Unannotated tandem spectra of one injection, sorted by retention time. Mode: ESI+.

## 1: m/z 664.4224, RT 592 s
216.1409   199, 217.1479   41, 218.1385   112, 269.1867   22, 449.2854   329, 450.2882   94, 451.2955   34, 475.3027   212, 476.3059   109, 664.4205   1000

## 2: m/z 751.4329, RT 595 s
150.0455   55, 216.1413   375, 218.1343   77, 234.0405   52, 251.0453   78, 293.0565   176, 413.2494   61, 475.2209   827, 476.2216   438, 477.2268   124, 478.2199   98, 537.3362   57, 563.3521   52, 747.5162   63, 748.5167   53, 749.5010   77, 751.4318   1000

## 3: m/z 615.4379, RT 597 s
109.0613   40, 160.0791   81, 161.0818   27, 172.0975   22, 216.1418   1000, 217.1430   213, 218.1354   129, 329.2378   37, 405.2642   25, 431.2860   42

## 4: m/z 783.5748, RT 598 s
268.2704   39, 281.1706   36, 301.1414   58, 332.2235   23, 393.2971   1000, 394.2996   404, 395.3045   82, 413.2667   609, 414.2667   136, 415.2647   43, 507.2517   58, 705.4080   28, 781.4853   39

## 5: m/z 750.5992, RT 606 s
189.0170   54, 216.1373   28, 301.1411   128, 302.1373   41, 360.3230   50, 413.2664   1000, 414.2707   214, 415.2704   51

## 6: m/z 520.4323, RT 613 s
130.0979   54, 264.1933   70, 265.1920   28, 520.4323   1000

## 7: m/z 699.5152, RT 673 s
172.1024   39, 250.1201   55, 254.0964   47, 447.2703   786, 448.2158   36, 448.2726   86, 699.5148   1000

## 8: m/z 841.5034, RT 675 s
145.0454   66, 259.0850   46, 299.0664   52, 310.7333   59, 313.2719   73, 321.1815   60, 321.2171   59, 447.2885   42, 497.3063   197, 498.3110   56, 517.2865   80, 518.2974   52, 773.5154   1000, 774.5164   527, 775.5252   120, 776.5342   43, 795.4988   50, 796.4761   81, 841.4993   58

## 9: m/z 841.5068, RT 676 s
259.0780   82, 321.1755   53, 353.2462   83, 497.3097   138, 498.3108   54, 517.2887   109, 518.2786   90, 773.5192   1000, 774.5223   385, 775.5317   137, 795.5062   56, 796.4899   106, 839.5904   87, 841.5124   64

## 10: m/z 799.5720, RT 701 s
205.1033   53, 219.1604   50, 308.2684   51, 329.2402   53, 432.2783   98, 627.4132   52, 743.5040   76, 795.6259   67, 799.5729   1000

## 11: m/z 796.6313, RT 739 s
133.0866   85, 147.0792   46, 165.0970   54, 175.1339   51, 233.1924   67, 277.2152   75, 301.2092   45, 309.2798   1000, 310.2832   232, 311.2852   83, 657.4510   41, 679.4937   30, 737.4982   51, 796.6334   492

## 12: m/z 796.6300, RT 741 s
121.0650   22, 125.0981   35, 133.0832   21, 147.0795   40, 149.0932   46, 165.0901   38, 208.1388   21, 209.1105   54, 233.1873   77, 277.2147   57, 309.2791   1000, 310.2820   240, 311.1982   28, 311.2846   49, 335.2955   31, 445.2717   34, 535.3345   22, 794.6074   33, 796.6307   410

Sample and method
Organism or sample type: Cyanobacteria
Mass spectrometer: maXis
Data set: Cyanobacteria Plate 32 33 34
MassIVE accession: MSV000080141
